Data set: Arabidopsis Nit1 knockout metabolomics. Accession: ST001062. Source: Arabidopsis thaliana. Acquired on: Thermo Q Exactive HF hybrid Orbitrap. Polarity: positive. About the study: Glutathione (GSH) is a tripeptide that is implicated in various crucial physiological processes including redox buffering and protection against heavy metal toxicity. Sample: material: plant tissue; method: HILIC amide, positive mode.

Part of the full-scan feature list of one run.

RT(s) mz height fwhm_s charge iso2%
341 220.1194 6.5e6 3 1 -
341 156.1133 6.2e6 2 - -
344 162.0406 2.0e8 3 1 9
344 324.0936 9.0e7 3 1 9
344 342.1042 8.0e7 3 1 8
344 180.0512 2.8e7 3 1 10
344 132.0478 1.8e7 3 1 4
344 536.1293 1.1e7 3 1 15
344 374.0763 7.3e6 3 1 13
346 100.0758 8.2e6 31 - -
348 343.0883 4.7e7 3 1 8
350 517.2033 1.7e7 2 1 5
351 156.1133 5.9e6 8 - -
353 126.0663 6.6e6 2 1 -
355 145.0795 8.0e6 26 - -
355 595.1663 2.6e7 2 1 7
355 156.1133 6.6e6 6 1 -
357 192.1417 6.3e7 2 1 4
357 379.0429 3.4e7 2 1 6
357 703.1487 6.5e6 2 1 11
357 363.0689 1.5e7 2 1 3
358 225.0759 3.8e7 3 1 -
358 388.1605 2.2e7 2 1 3
358 341.0870 1.0e7 7 1 -
358 175.0391 4.8e6 7 1 -
358 354.1762 4.7e6 3 1 -
358 208.0686 3.3e7 7 1 1
358 698.1933 7.3e6 7 1 10
359 160.0758 7.0e7 3 1 -
359 399.1224 6.6e7 3 1 4
359 237.0694 3.4e7 3 1 4
359 319.1443 9.8e6 2 1 -
360 207.0645 3.4e8 7 - -
360 289.1338 2.8e7 2 1 -
360 369.1118 6.9e7 3 1 3
360 150.0776 1.2e7 3 1 -
360 466.0952 1.1e7 3 1 9
360 208.0624 1.0e7 3 1 6
361 130.0652 9.0e7 3 1 -
361 259.1232 2.1e7 3 1 2
361 131.0685 8.5e6 3 - -
361 100.0758 7.6e6 3 - -
361 470.1450 5.6e6 3 1 -
361 209.0545 5.0e6 3 1 -
363 140.0898 2.6e8 3 1 -
363 363.0689 8.2e6 6 1 -
364 379.0428 2.8e7 6 1 -
364 237.1123 5.6e6 5 1 -
364 156.1132 5.4e6 6 - -
366 190.0500 6.6e6 3 1 -
366 116.0819 7.1e6 2 1 -
367 60.0559 5.3e6 1 - -
368 60.0559 1.7e7 1 - -
368 173.1398 1.6e7 3 1 -
369 60.0559 6.1e7 2 1 -
369 60.0559 5.5e7 1 1 -
372 76.0758 4.3e7 3 1 -
375 266.1502 7.3e6 2 1 -
375 178.1262 7.8e6 2 1 4
379 330.1186 4.2e7 3 1 2
379 168.0656 6.2e6 3 1 -
379 158.0271 5.4e6 42 - -
381 487.1926 1.2e7 2 1 5
381 508.1219 6.4e6 3 1 8
383 374.2024 1.6e7 2 1 3
383 146.1653 1.1e7 4 - -
383 379.1578 5.3e6 2 1 3
386 146.1653 1.1e7 3 - -
386 76.0758 9.4e6 3 1 -
387 340.1606 5.6e6 3 1 2
390 254.1614 4.5e7 2 1 1
391 358.2075 1.4e7 3 1 3
391 335.1316 1.3e7 3 1 2
391 324.0937 7.1e6 10 1 8
391 351.1056 6.6e6 2 1 7
391 330.1762 5.4e6 3 1 2
394 353.1346 4.7e6 3 1 -
394 164.0740 1.1e7 3 1 4
394 96.0808 6.4e6 1 1 -
394 414.1616 3.0e8 2 1 8
394 252.1087 1.8e8 2 1 9
394 511.1451 1.9e7 2 1 13
394 494.1185 1.3e7 2 1 12
394 202.1262 9.5e6 11 1 6
394 184.1156 8.3e6 2 1 5
394 381.1401 8.0e6 2 1 8
394 539.1765 6.8e6 3 1 14
394 138.1278 4.7e6 2 1 -
395 100.0758 7.2e6 15 - -
396 443.2980 4.7e6 2 1 -
398 207.0654 1.9e7 4 1 -
398 524.1768 6.8e6 3 1 6
399 178.0898 2.9e7 2 1 5
399 386.1450 7.9e6 2 1 3
399 552.2082 4.8e6 2 1 5
400 210.0798 7.4e6 3 1 5
400 255.1376 5.4e6 2 1 5
402 143.0817 1.4e8 2 1 -
402 276.1380 7.2e6 2 1 -
402 125.0711 5.5e6 2 1 -
403 146.1653 1.3e7 9 1 -
404 203.2233 1.7e7 9 1 -
404 131.1180 1.4e7 3 1 -
405 290.1979 6.9e6 2 1 -
406 166.0864 4.0e7 3 1 -
406 120.0809 1.0e7 3 1 -
406 241.9982 5.2e6 2 1 13
409 252.0457 1.3e7 9 1 9
412 260.1873 9.8e6 2 1 -
413 122.9246 1.7e8 7 1 16
413 290.8475 8.1e7 5 1 28
413 206.8861 5.8e7 6 1 22
413 374.8089 1.2e7 5 1 34
413 458.7703 1.1e7 5 1 43
413 542.7318 7.6e6 5 1 48
416 229.0662 8.2e6 2 1 8
418 155.1544 7.5e6 3 1 -
420 207.1421 2.1e7 3 1 1
420 156.0422 9.9e6 3 1 7
420 100.0758 6.2e6 9 - -
421 118.0863 8.7e7 3 1 -
421 127.1428 2.6e8 3 1 -
421 165.0988 3.5e7 3 1 7
424 132.1020 1.9e7 3 1 -
424 86.0965 4.9e6 3 1 -
427 62.0603 2.0e7 2 1 -
428 62.0603 1.9e7 3 1 -
428 129.1215 4.8e6 2 1 -
432 363.0956 7.5e6 2 1 6
434 146.1653 7.0e6 9 - -
435 282.1199 4.8e6 2 1 -
436 74.0965 4.7e6 2 - -
437 138.0550 1.5e7 2 1 -
437 136.0792 1.4e8 2 1 5
437 119.0526 1.6e7 2 1 4
437 137.0824 7.4e6 2 1 6
437 72.0809 7.3e6 2 1 -
438 150.0585 1.2e7 2 1 5
441 425.0848 7.0e6 2 1 6
443 159.0765 9.8e6 3 1 -
443 181.0585 6.1e6 2 1 -
444 122.0635 1.0e7 3 1 5
444 105.0370 5.9e6 2 1 5
445 203.0528 1.7e7 8 1 1
445 219.0267 1.1e7 9 1 7
445 118.0863 5.9e6 11 - -
446 312.1305 8.7e6 2 1 1
449 118.0863 5.7e6 4 - -
449 146.1653 5.2e6 3 - -
449 307.0793 7.8e6 3 1 7
449 291.1053 7.6e6 3 1 2
449 74.0965 5.0e6 3 - -
449 335.0741 4.8e6 3 1 6
450 146.0925 3.7e7 1 1 1
451 372.1148 1.2e7 3 1 7
451 210.0619 1.1e7 3 1 8
451 195.0688 7.1e6 5 1 4
451 241.1549 5.9e6 14 1 1
452 302.1349 3.1e7 2 1 2
452 132.1132 2.5e7 2 1 -
452 115.0867 9.5e6 2 1 -
453 74.0965 5.9e6 4 - -
455 118.0863 1.7e7 6 - -
457 196.0462 3.2e7 6 - -
457 358.0991 3.0e7 6 1 -
457 460.0379 1.6e7 5 1 13
457 380.0810 8.2e6 5 1 8
457 132.0478 6.2e6 4 1 5
457 138.0526 5.6e6 2 - -
457 178.0356 5.4e6 6 - -
457 155.1740 1.6e8 3 1 -
457 482.0199 3.5e7 5 1 13
457 438.0559 1.7e7 6 1 12
457 455.0825 1.5e7 6 1 12
458 117.0740 1.1e7 7 1 -
458 104.0707 9.1e6 2 - -
458 153.1584 2.8e7 1 - -
458 203.0527 9.3e6 5 - -
458 132.0478 6.2e6 2 1 -
458 213.0371 5.2e6 3 1 -
458 116.0707 2.4e8 5 1 -
458 324.0936 1.8e8 7 1 8
458 165.1314 8.1e7 6 1 1
458 321.1159 4.0e7 4 1 2
458 70.0652 8.0e6 3 1 -
460 153.1585 2.7e8 3 1 -
461 277.0897 5.1e7 2 1 2
461 233.0634 4.5e7 3 1 1
461 152.1523 8.8e6 3 - -
461 74.0965 6.8e6 4 1 -
461 305.1421 6.6e6 3 1 -
461 261.1159 2.0e7 2 1 -
461 293.0636 1.2e7 3 1 7
462 217.0896 2.2e7 2 1 1
462 88.0758 5.2e6 4 - -
462 249.0373 5.2e6 4 1 6
464 74.0965 4.8e6 4 - -
464 146.0635 5.0e7 26 1 4
464 134.0812 8.8e6 3 1 -
465 88.0758 4.9e6 2 - -
466 310.0780 6.8e7 3 1 9
467 127.0503 6.4e6 3 1 -
468 88.0758 4.9e6 2 1 -
469 100.0758 7.6e6 24 - -
470 270.0974 1.2e8 3 1 1
470 124.0394 1.9e7 3 1 -
470 134.0812 7.6e6 3 1 -
470 88.0758 5.1e6 3 - -
471 256.0817 1.9e7 2 1 2
471 292.1328 5.5e6 2 1 4
475 248.1131 4.9e6 2 1 -
477 269.1842 5.0e6 2 1 -
477 135.0956 2.5e8 2 1 -
478 90.0551 1.7e8 1 - -
478 132.0656 2.9e7 1 1 1
478 93.0739 2.9e7 3 1 -
479 217.1297 2.0e7 3 1 -
479 91.0583 6.6e6 2 - -
480 233.0634 1.1e7 5 - -
483 161.0921 1.9e7 3 1 -
483 323.0741 1.2e7 4 1 6
483 307.1002 3.2e7 3 1 2
483 413.0550 8.2e6 3 1 6
485 263.0740 3.0e7 3 1 2
485 279.0480 6.5e6 3 1 7
486 129.0659 2.8e7 3 1 -
487 146.0635 2.3e7 22 - -
487 74.0601 1.4e7 1 1 -
487 233.0922 4.8e6 4 1 -
487 175.1079 2.5e7 2 1 1
488 120.0656 2.9e8 3 1 1
488 206.1025 7.8e7 3 1 32
488 121.0689 1.4e7 3 1 -
488 102.0551 4.0e7 3 1 -
488 74.0601 2.2e7 3 1 -
489 210.0763 8.2e6 2 1 -
489 233.0634 1.2e7 8 - -
489 205.1185 7.5e6 2 1 -
493 134.0812 7.3e6 2 1 -
494 100.0758 7.5e6 29 - -
495 256.0816 1.9e8 4 1 1
495 124.0394 4.2e7 4 1 -
496 76.0394 1.2e7 3 1 -
496 142.0976 1.4e7 3 1 1
496 175.1079 1.3e7 2 1 -
498 418.1557 1.5e7 2 1 3
498 305.1345 5.4e7 2 1 2
498 325.1131 2.8e7 3 1 3
498 145.0496 2.3e7 2 1 1
498 97.0285 2.1e7 3 1 -
498 180.0868 1.1e7 3 1 -
498 247.1290 1.1e7 2 1 -
498 289.0919 9.2e6 3 1 1
498 342.1397 8.5e6 2 1 -
498 462.1821 5.8e6 2 1 4
498 527.1585 5.7e6 2 1 -
499 360.1502 2.4e8 3 1 3
499 127.0390 2.5e7 2 1 -
499 85.0285 1.7e7 3 1 -
499 343.1237 1.1e7 3 1 3
499 163.0601 9.7e6 3 1 -
499 198.0973 6.6e6 3 1 -
500 162.0761 2.0e7 2 1 -
500 147.0765 1.3e7 5 - -
501 365.1056 4.9e7 6 1 3
501 381.0796 1.6e7 6 1 6
501 568.1877 5.8e6 3 1 6
501 194.0847 5.2e7 3 1 4
502 226.0711 6.5e6 5 1 2
502 293.1168 5.2e6 3 1 5
503 337.1107 3.1e7 3 1 2
503 256.1293 1.2e7 3 1 -
503 353.0847 8.9e6 4 1 8
503 332.1553 7.6e6 3 1 2
504 191.1027 4.2e7 3 1 1
505 166.0534 6.5e6 3 1 5
506 205.1184 9.8e6 2 1 -
506 145.1449 1.2e8 3 1 -
506 146.1482 8.2e6 3 - -
508 247.0579 1.3e7 3 1 -
508 258.1102 1.3e9 3 1 1
508 147.0764 9.5e8 4 1 1
508 130.0499 4.3e8 3 1 1
508 84.0445 4.3e7 3 1 -
508 515.2131 2.3e7 2 1 4
508 64.5261 1.4e7 3 - -
508 104.1070 9.7e6 3 1 -
508 101.0710 9.6e6 4 1 -
508 64.5272 9.0e6 3 - -
508 148.0737 7.0e6 4 - -
508 393.1271 5.4e6 4 1 -
509 152.1078 1.6e7 6 - -
509 135.0813 5.9e6 4 - -
510 280.0923 5.7e6 5 1 -
510 169.0584 6.1e6 6 - -
512 84.0445 2.1e7 2 - -
512 60.0447 6.3e6 3 1 -
512 131.0533 1.1e7 3 1 -
512 177.0619 1.0e7 3 1 -
513 106.0499 1.1e8 3 1 1
513 199.0439 1.4e7 4 1 -
513 88.0394 6.2e6 3 1 -
513 215.0178 5.0e6 4 1 7
514 100.0758 7.6e6 6 - -
515 293.0844 4.8e6 2 1 -
516 155.0427 3.6e7 2 - -
516 87.0554 2.1e7 2 1 -
516 134.0641 1.8e7 4 1 -
516 133.0608 4.1e8 3 1 1
516 116.0343 1.7e7 3 1 -
517 155.0428 3.5e7 2 1 -
517 171.0167 1.1e7 4 - -
518 84.0445 1.3e7 2 - -
519 147.0766 7.3e7 5 - -
519 131.0533 8.3e6 2 - -
519 150.0645 4.9e6 1 - -
519 385.1291 1.3e7 3 1 -
519 151.0793 2.0e7 3 1 -
520 131.0533 1.1e7 3 1 -
520 148.0604 1.2e9 3 1 1
520 130.0500 2.0e8 4 1 1
520 84.0445 6.9e7 3 1 -
520 102.0551 4.2e7 4 1 -
520 286.0923 3.0e7 3 1 2
520 124.0394 4.8e6 3 - -
521 170.0424 8.2e6 3 1 -
522 176.1030 4.6e8 3 1 1
522 159.0765 1.7e8 3 1 1
522 113.0710 1.3e7 3 1 -
522 102.0551 1.1e7 4 - -
522 177.1001 5.1e6 3 - -
523 198.0850 3.0e7 3 1 -
523 214.0591 1.6e7 4 1 7
523 351.1989 1.3e7 3 1 -
523 373.1808 5.0e6 3 1 -
523 133.0608 8.4e6 5 - -
524 188.1759 4.7e7 3 1 -
525 216.0633 1.0e7 3 1 3
525 100.0758 8.0e6 8 - -
527 321.1294 5.5e6 2 1 -
527 365.1057 4.7e6 2 1 3
528 131.1289 1.4e8 2 - -
528 203.1504 1.4e7 2 1 -
529 188.1758 8.9e7 3 1 -
530 131.1291 1.3e9 3 1 -
530 114.1027 9.3e7 3 1 -
530 132.1323 7.2e7 3 1 -
530 132.1262 1.8e7 4 1 -
530 324.2469 2.7e7 3 1 -
530 72.0809 8.9e6 4 1 -
530 297.2279 5.3e6 3 1 33
532 203.1505 9.5e6 3 1 -
533 147.0765 5.5e6 2 - -
534 148.0605 7.9e6 7 1 1
534 100.0758 7.9e6 17 - -
534 130.0501 5.0e6 7 - -
535 161.1398 5.6e6 3 1 -
535 132.1326 5.0e6 3 - -
536 146.0635 1.1e7 55 - -
536 147.0765 7.6e6 4 - -
537 174.1603 1.8e7 4 1 -
538 219.0977 9.5e6 3 1 -
539 308.0913 1.5e8 3 1 4
539 147.0765 7.3e6 3 - -
540 330.0733 7.9e6 6 - -
540 251.0698 5.3e6 3 1 4
541 147.0765 7.7e6 3 - -
543 244.0929 4.3e7 3 1 1
543 179.1285 1.9e7 4 2 -
543 309.1293 4.9e6 13 - -
544 357.2499 8.5e6 4 1 2
544 321.1294 7.7e6 3 1 2
544 185.1286 7.7e6 3 2 -
546 175.1442 7.0e7 2 1 -
546 189.1348 2.8e7 2 1 -
547 147.0765 9.8e6 7 1 -
547 130.0500 5.8e6 7 1 -
548 134.0448 1.0e8 4 1 1
548 137.0637 1.3e7 4 1 2
548 88.0394 9.7e6 3 1 -
548 116.0343 6.7e6 3 1 -
548 156.0267 4.7e6 3 1 -
549 189.1598 5.3e8 3 1 -
549 100.0758 7.6e6 10 - -
549 130.0864 5.4e6 3 1 -
550 246.1814 3.3e7 3 1 -
551 439.1425 1.5e7 4 1 4
551 72.0809 3.4e7 3 1 -
551 89.1074 3.0e7 3 1 -
551 505.2606 9.2e6 2 1 5
553 261.1447 6.9e6 2 1 -
554 161.1285 1.5e7 2 1 -
554 175.1191 5.6e6 6 - -
556 184.0735 2.0e8 12 1 1
556 367.1397 2.6e7 4 1 2
557 156.0769 7.3e7 8 1 -
557 110.0714 5.9e6 2 1 -
559 164.0740 2.4e8 4 1 5
559 102.0551 8.1e7 4 1 -
559 347.1404 5.1e6 3 1 -
